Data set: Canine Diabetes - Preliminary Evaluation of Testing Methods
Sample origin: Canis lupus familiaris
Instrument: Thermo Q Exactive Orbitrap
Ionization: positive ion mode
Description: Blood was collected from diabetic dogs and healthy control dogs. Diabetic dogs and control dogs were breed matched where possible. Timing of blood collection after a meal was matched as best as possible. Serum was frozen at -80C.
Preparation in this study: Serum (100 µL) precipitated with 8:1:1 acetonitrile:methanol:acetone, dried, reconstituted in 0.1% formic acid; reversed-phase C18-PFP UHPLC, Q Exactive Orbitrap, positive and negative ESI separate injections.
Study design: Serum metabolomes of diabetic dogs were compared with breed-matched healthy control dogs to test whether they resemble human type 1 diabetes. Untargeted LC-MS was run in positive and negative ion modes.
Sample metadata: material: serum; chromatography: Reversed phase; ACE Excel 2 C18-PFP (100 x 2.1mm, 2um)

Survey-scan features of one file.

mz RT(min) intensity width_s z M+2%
219.9945 1.28 2.8e5 6 - -
84.0444 1.29 3.6e5 3 - -
194.0477 1.29 2.9e5 3 - -
120.5362 1.29 2.1e5 3 - -
148.0601 1.31 2.9e5 3 - -
111.0551 1.31 2.4e5 3 - -
140.0453 1.31 2.0e5 2 - -
102.0338 1.32 8.7e5 47 - -
162.9971 1.32 1.9e5 47 - -
145.0350 1.33 1.7e5 32 - -
120.0235 1.34 3.7e5 57 - -
172.5416 1.34 2.3e5 3 - -
157.0468 1.34 2.0e5 3 - -
247.0918 1.34 6.5e5 3 1 -
113.0345 1.35 1.4e6 3 1 -
146.0447 1.35 1.7e5 3 - -
129.0657 1.36 5.5e5 3 - -
180.9894 1.36 1.9e5 48 - -
269.0738 1.36 3.0e5 3 - -
184.9851 1.36 5.6e5 285 - -
171.1487 1.36 2.0e5 71 - -
114.0661 1.37 9.2e5 14 - -
186.9805 1.37 2.3e5 61 - -
115.0284 1.37 1.9e5 20 - -
188.0346 1.38 4.0e5 2 - -
70.0125 1.38 8.0e5 53 - -
234.0101 1.38 4.1e5 3 - -
170.0243 1.38 3.8e5 3 - -
74.0233 1.38 2.3e5 3 - -
229.1176 1.39 4.9e5 3 1 -
209.0552 1.39 3.7e5 3 1 -
212.1022 1.39 2.4e5 3 - -
171.5336 1.40 1.1e6 3 - -
170.5145 1.40 2.3e5 3 - -
183.0418 1.40 1.9e5 3 - -
162.5281 1.40 1.9e5 3 - -
155.0442 1.40 1.7e5 3 - -
128.0704 1.41 6.6e5 4 1 -
208.0939 1.41 5.3e5 2 - -
136.0616 1.41 9.3e5 3 1 -
176.1277 1.41 2.0e5 4 - -
131.0449 1.42 3.9e5 3 - -
174.0383 1.42 3.0e5 4 - -
156.0626 1.44 2.1e5 3 - -
150.0771 1.44 2.4e5 2 - -
124.0967 1.44 1.9e5 3 - -
129.0518 1.45 9.1e5 3 1 -
107.0702 1.45 1.8e5 3 - -
159.0761 1.49 2.5e5 3 - -
196.0940 1.49 1.9e5 3 - -
137.0265 1.49 5.1e5 3 - -
156.1017 1.50 3.3e5 3 - -
174.1121 1.50 2.6e5 4 - -
131.0338 1.50 1.8e5 3 - -
157.9735 1.50 2.2e5 70 - -
148.0182 1.50 1.8e5 56 - -
100.0327 1.51 3.1e5 53 - -
413.1629 1.51 1.8e5 5 - -
112.0869 1.52 4.3e5 3 - -
111.0391 1.52 2.3e5 5 - -
70.0652 1.52 1.7e5 3 - -
83.0604 1.52 1.2e6 5 - -
296.0843 1.52 1.1e6 4 - -
124.0505 1.52 9.1e5 3 1 -
358.0549 1.52 3.4e5 3 1 -
293.0761 1.52 2.7e5 3 2 -
320.1079 1.52 1.8e5 3 - -
569.1806 1.53 4.5e5 3 1 -
162.0071 1.53 3.0e5 47 - -
176.9715 1.54 1.8e5 57 - -
517.1882 1.54 3.5e5 2 1 -
138.0549 1.54 2.2e5 4 - -
217.1290 1.55 1.9e5 3 - -
112.0504 1.55 1.2e6 3 1 -
169.0604 1.55 7.4e5 3 1 -
124.0630 1.55 5.6e5 4 - -
114.0661 1.56 4.1e5 2 - -
149.0813 1.56 2.4e5 4 - -
158.1173 1.57 4.9e5 4 1 -
167.0924 1.59 6.5e5 3 1 -
96.0443 1.61 3.4e5 4 - -
123.5178 1.61 2.1e5 4 - -
131.0338 1.61 5.4e5 4 1 -
111.0916 1.62 2.7e5 3 - -
269.1237 1.62 1.8e5 3 - -
129.0547 1.64 3.0e5 58 - -
118.0498 1.65 2.0e5 5 - -
155.0812 1.66 5.4e5 3 1 -
143.1176 1.67 7.1e5 8 1 -
103.0501 1.68 2.8e5 16 - -
172.0399 1.69 4.0e5 4 1 -
92.5222 1.69 2.2e5 53 - -
171.0624 1.69 1.8e5 3 - -
195.1156 1.69 1.7e5 5 - -
162.0757 1.70 1.4e6 3 1 -
150.0581 1.70 9.2e5 4 - -
120.0654 1.70 2.8e5 4 - -
184.0576 1.70 2.1e5 4 - -
130.0336 1.71 2.7e5 3 - -
91.0274 1.71 5.7e5 60 - -
196.0940 1.73 2.6e5 3 - -
156.1017 1.73 1.9e5 4 - -
174.1121 1.74 3.3e5 4 - -
156.0652 1.74 2.3e5 4 - -
258.1077 1.75 2.4e5 4 - -
148.0965 1.75 1.0e6 3 1 -
230.0450 1.76 2.2e5 3 - -
208.0633 1.76 6.8e5 3 1 6
109.0284 1.76 4.5e5 4 - -
123.0258 1.76 4.3e5 4 - -
188.1277 1.76 2.1e5 4 - -
259.0917 1.77 5.0e5 2 1 8
111.5311 1.77 4.4e5 4 - -
100.0231 1.77 4.1e5 3 - -
214.0017 1.77 2.7e5 4 - -
190.0818 1.77 2.7e5 3 - -
125.5285 1.77 2.6e5 3 - -
114.0206 1.77 1.9e5 4 - -
84.0443 1.77 4.5e5 4 - -
143.5390 1.77 4.4e5 3 - -
229.9740 1.77 4.3e5 3 1 7
120.5363 1.77 3.4e5 3 - -
270.9995 1.77 3.0e5 3 1 -
178.5414 1.77 2.2e5 3 2 -
185.0302 1.77 1.9e5 3 - -
232.0122 1.77 2.7e5 3 - -
146.0415 1.77 2.7e5 3 - -
135.0356 1.77 2.0e5 4 - -
114.0662 1.78 5.0e5 13 - -
226.0791 1.78 2.5e5 3 - -
145.1332 1.78 2.0e5 3 - -
140.0341 1.78 1.8e5 3 - -
142.0973 1.79 7.0e5 3 1 -
114.0662 1.80 4.5e5 25 - -
150.0542 1.84 3.2e5 3 1 -
154.0471 1.84 4.8e5 4 1 -
114.0549 1.85 8.4e5 4 1 -
129.0180 1.86 4.6e5 3 1 -
215.0156 1.86 2.9e5 3 1 -
147.0285 1.86 2.7e5 3 - -
175.0233 1.86 1.8e5 4 - -
210.0603 1.87 5.4e5 4 1 -
145.5125 1.87 4.2e5 4 - -
147.0760 1.87 1.8e5 4 - -
195.9582 1.88 2.3e5 17 - -
121.0719 1.88 2.0e5 9 - -
172.9425 1.91 2.0e5 17 - -
175.1073 1.92 2.6e5 3 - -
109.0759 1.95 4.5e5 3 1 -
126.5236 1.95 2.4e5 3 - -
220.9975 1.95 2.0e5 3 - -
138.0427 1.96 8.0e5 3 - -
175.0015 1.96 2.2e5 7 - -
273.0835 1.96 6.9e5 3 1 -
183.0509 1.96 2.4e5 3 - -
157.0858 1.96 2.0e5 79 - -
152.0703 1.97 7.1e5 4 1 -
197.9843 1.97 5.4e5 4 1 -
186.9909 1.97 3.2e5 4 - -
103.0389 1.97 1.1e6 5 1 -
121.0282 1.97 5.8e5 4 - -
100.5151 1.97 4.0e5 4 - -
109.5204 1.98 1.2e6 4 - -
125.0207 1.98 5.2e5 4 - -
115.0065 1.98 2.2e5 4 - -
131.0177 1.98 2.0e5 3 - -
112.0230 1.98 2.8e5 4 - -
131.0813 2.01 6.2e5 4 1 -
139.0752 2.01 2.0e5 80 - -
161.0238 2.03 2.2e5 3 - -
157.0968 2.05 1.4e6 3 1 -
97.9913 2.07 2.0e5 6 - -
226.0816 2.07 1.7e5 3 - -
101.5229 2.08 2.7e5 3 - -
133.0332 2.08 1.2e6 2 - -
105.0546 2.08 1.2e6 3 1 -
122.0361 2.08 1.1e6 4 - -
110.5282 2.08 5.3e5 3 - -
144.5411 2.08 3.4e5 3 - -
124.0280 2.08 3.3e5 3 - -
149.0182 2.08 2.9e5 3 - -
176.0514 2.08 2.9e5 2 2 -
247.0482 2.08 2.0e5 3 - -
293.0535 2.08 1.9e5 3 - -
193.0283 2.08 1.9e5 3 - -
204.9789 2.08 1.3e6 4 1 5
515.2090 2.08 1.2e6 2 1 5
207.0171 2.08 4.9e5 4 1 -
188.0913 2.08 3.2e5 3 1 -
280.0897 2.09 3.8e5 4 1 -
124.0505 2.09 4.7e5 4 - -
485.1982 2.12 3.0e5 3 - -
164.9478 2.13 1.9e5 65 - -
182.0299 2.13 1.8e5 3 - -
152.9971 2.13 1.9e5 52 - -
455.1877 2.14 9.5e5 2 1 4
477.1691 2.15 2.5e5 2 1 -
142.0858 2.16 7.9e5 3 1 -
130.0861 2.16 1.9e5 8 - -
250.0790 2.16 1.1e6 2 1 -
70.0126 2.17 1.1e6 1 - -
81.5206 2.17 7.2e5 5 - -
203.1383 2.17 5.7e5 4 1 -
232.0262 2.17 2.2e5 3 - -
154.0469 2.18 1.0e6 4 - -
263.1956 2.18 2.7e5 3 - -
263.1593 2.18 2.3e5 2 - -
176.0656 2.18 2.2e5 3 - -
126.9896 2.18 1.7e5 59 - -
90.0549 2.19 5.5e5 5 - -
216.0537 2.19 5.1e5 4 - -
155.0860 2.19 3.1e5 3 - -
83.0603 2.19 9.8e5 8 - -
127.0388 2.20 4.8e5 11 - -
135.9452 2.20 2.6e5 62 - -
242.0812 2.20 4.5e5 5 1 -
152.0314 2.20 2.2e5 5 - -
146.0809 2.21 3.9e5 4 - -
208.0634 2.22 3.4e5 4 - -
134.9866 2.22 2.5e5 56 - -
221.0914 2.23 3.2e5 3 - -
100.0392 2.23 2.1e5 14 - -
117.5178 2.24 7.8e5 3 - -
129.0258 2.24 4.3e5 3 - -
174.9911 2.24 2.8e5 3 - -
202.9856 2.24 2.6e5 3 - -
108.5125 2.24 6.8e5 3 - -
120.0203 2.24 6.6e5 3 - -
160.1330 2.24 2.4e5 6 - -
213.9790 2.25 1.7e5 3 - -
119.0337 2.26 3.3e5 4 - -
141.0154 2.26 1.9e5 3 - -
244.0921 2.26 1.2e6 3 1 -
140.0228 2.26 7.8e5 3 - -
84.0808 2.26 2.6e5 5 - -
131.0177 2.26 1.9e5 3 - -
261.0274 2.27 2.5e5 3 - -
183.0410 2.27 2.1e5 2 - -
266.0740 2.28 3.1e5 4 1 -
153.0631 2.28 7.4e5 4 1 -
113.0708 2.28 6.7e5 4 - -
161.0118 2.28 2.3e5 4 - -
184.9922 2.28 1.9e5 5 - -
265.0589 2.29 2.3e5 3 - -
200.0001 2.29 2.2e5 4 - -
191.0396 2.29 1.8e5 5 - -
190.0449 2.29 1.8e5 4 - -
204.9789 2.29 1.4e6 4 1 3
105.0546 2.29 1.4e6 3 1 -
207.0171 2.29 1.3e6 4 1 -
101.5229 2.29 1.1e6 5 - -
142.0385 2.29 9.1e5 3 - -
124.0279 2.29 7.8e5 3 - -
149.0182 2.29 6.9e5 3 - -
133.5349 2.29 5.8e5 3 - -
247.0482 2.29 5.6e5 3 - -
293.0536 2.29 5.0e5 3 1 -
233.0594 2.29 3.6e5 3 1 -
184.0277 2.29 3.1e5 5 - -
202.0382 2.29 2.3e5 5 - -
263.0206 2.29 2.2e5 3 - -
153.5463 2.29 1.8e5 3 - -
145.0428 2.30 3.5e5 3 - -
167.0291 2.30 3.3e5 5 - -
111.0299 2.30 2.4e5 5 - -
92.5175 2.30 2.4e5 5 - -
119.5335 2.30 2.1e5 4 - -
253.0655 2.30 2.1e5 3 - -
179.0223 2.30 2.0e5 4 - -
122.5379 2.30 4.4e5 5 - -
230.0330 2.30 2.6e5 5 - -
193.0284 2.30 2.5e5 5 - -
166.0172 2.30 2.0e5 5 - -
97.9913 2.30 1.9e5 8 - -
113.5326 2.30 1.9e5 5 - -
143.0012 2.30 1.9e5 4 - -
154.0474 2.32 2.0e5 3 - -
169.0580 2.33 5.4e5 3 1 -
129.0657 2.34 1.1e6 4 1 -
86.0600 2.34 3.2e5 8 - -
161.9689 2.38 1.8e5 70 - -
166.9860 2.39 1.8e5 7 - -
83.0216 2.39 2.6e5 11 - -
99.0032 2.40 2.8e5 63 - -
120.0236 2.42 3.4e5 9 - -
203.1385 2.42 5.8e5 2 1 -
228.0860 2.42 3.0e5 2 1 -
96.1591 2.44 7.0e5 2 - -
83.0603 2.44 1.0e6 10 - -
175.0218 2.44 2.8e5 2 - -
140.1515 2.44 2.1e5 1 - -
191.0547 2.44 2.2e5 2 - -
70.0126 2.45 1.0e6 11 - -
75.0311 2.45 5.6e5 5 - -
347.1478 2.45 4.6e5 4 - -
176.0657 2.45 4.2e5 6 - -
232.0263 2.45 3.3e5 6 - -
263.1957 2.46 7.4e5 3 - -
432.2376 2.46 5.5e5 3 - -
213.0365 2.46 2.6e5 3 - -
176.0909 2.46 2.4e5 3 - -
135.1083 2.46 2.3e5 1 - -
91.1131 2.46 1.1e6 5 - -
73.0281 2.46 2.6e5 3 - -
234.0643 2.46 2.3e5 6 - -
160.1032 2.47 2.4e5 4 - -
285.1780 2.47 2.0e5 2 - -
87.0934 2.47 2.3e5 4 - -
91.0273 2.48 4.4e5 1 - -
301.1422 2.48 2.0e5 3 - -
139.0752 2.48 1.8e5 154 - -
137.1180 2.48 4.4e5 5 - -
216.0536 2.48 1.0e6 5 - -
132.2596 2.48 9.2e5 1 - -
135.1091 2.49 2.2e5 5 - -
188.0540 2.50 8.9e5 4 - -
139.9631 2.50 4.1e5 272 - -
79.5195 2.50 1.8e5 3 - -
123.0548 2.50 1.7e5 7 - -
127.0388 2.50 5.1e5 209 - -
73.0281 2.50 1.7e5 2 - -
143.1064 2.51 2.1e5 139 - -
126.9896 2.52 1.7e5 224 - -
110.0086 2.52 2.2e5 202 - -
95.0161 2.53 6.4e5 34 - -
143.9585 2.55 1.7e5 197 - -
100.0392 2.56 2.2e5 194 - -
132.1438 2.56 4.1e5 1 - -
144.9918 2.56 1.8e5 214 - -
157.0969 2.59 4.7e5 4 1 -
130.0862 2.60 4.1e5 5 - -
294.1538 2.64 6.4e5 5 1 -
144.1016 2.65 2.0e5 7 - -
88.0756 2.70 2.3e5 286 - -
113.0344 2.75 3.8e5 5 - -
186.0996 2.79 1.8e5 4 - -
126.0660 2.81 1.0e6 4 - -
280.0896 2.82 1.7e5 4 - -
121.0395 2.83 4.6e5 4 1 -
186.9805 2.83 2.0e5 213 - -
164.0537 2.86 3.7e5 4 - -
202.1068 2.86 3.3e5 5 1 -
116.1069 2.93 7.2e5 6 1 -
294.1538 2.94 1.3e6 5 1 2
129.0656 2.95 1.7e5 5 - -
151.0388 3.00 9.7e5 5 1 -
188.1277 3.00 5.5e5 6 - -
194.0841 3.00 3.5e5 4 - -
185.0916 3.11 4.2e5 5 1 -
143.0812 3.11 2.2e5 5 - -
113.0596 3.15 6.8e5 15 - -
131.0701 3.16 2.8e5 13 - -
153.0519 3.16 5.3e5 7 1 -
99.0032 3.25 3.3e5 51 - -
194.0841 3.30 3.7e5 4 1 -
97.0284 3.32 3.0e5 148 - -
106.9918 3.33 2.5e5 190 - -
171.0745 3.34 5.6e5 4 - -
210.0829 3.34 2.7e5 3 - -
275.1091 3.34 2.2e5 3 1 -
363.1537 3.34 2.1e5 3 - -
147.0437 3.34 4.5e5 4 1 -
119.0489 3.34 4.4e5 4 1 -
220.0365 3.34 2.5e5 3 - -
142.0954 3.35 3.0e5 4 - -
118.9425 3.35 1.2e6 264 - -
83.0603 3.35 8.5e5 7 - -
184.0857 3.35 7.5e5 5 - -
266.0327 3.35 5.8e5 5 - -
107.0486 3.35 2.7e5 5 - -
189.1042 3.35 2.3e5 4 - -
123.0438 3.36 1.1e6 5 - -
162.0070 3.37 2.4e5 193 - -
168.0628 3.37 2.0e5 5 - -
140.0679 3.38 1.4e6 70 - -
146.1173 3.39 2.1e5 5 - -
86.0600 3.39 1.7e5 220 - -
87.0441 3.40 2.4e5 151 - -
146.0809 3.42 2.9e5 8 1 -
160.1077 3.42 6.0e5 6 1 -
229.1176 3.52 2.1e5 5 - -
181.0524 3.53 4.8e5 7 1 5
175.0396 3.53 3.6e5 5 1 -
135.0475 3.54 1.7e5 5 - -
105.0032 3.57 2.7e5 69 - -
282.1188 3.59 4.0e5 5 1 -
169.0467 3.63 2.0e5 5 - -
147.0647 3.64 1.9e5 6 - -
159.1125 3.69 5.1e5 5 1 -
144.0652 3.75 4.3e5 7 - -
221.0914 3.79 3.6e5 5 1 -
204.1337 3.92 1.3e6 6 1 -
176.0736 3.99 2.9e5 6 - -
148.0965 4.01 2.2e5 5 - -
182.0808 4.02 3.5e5 6 - -
141.0518 4.03 5.3e5 5 - -
126.0660 4.11 4.3e5 5 1 -
242.1128 4.12 2.5e5 5 1 -
172.0964 4.16 3.7e5 6 1 -
190.1069 4.17 2.0e5 5 - -
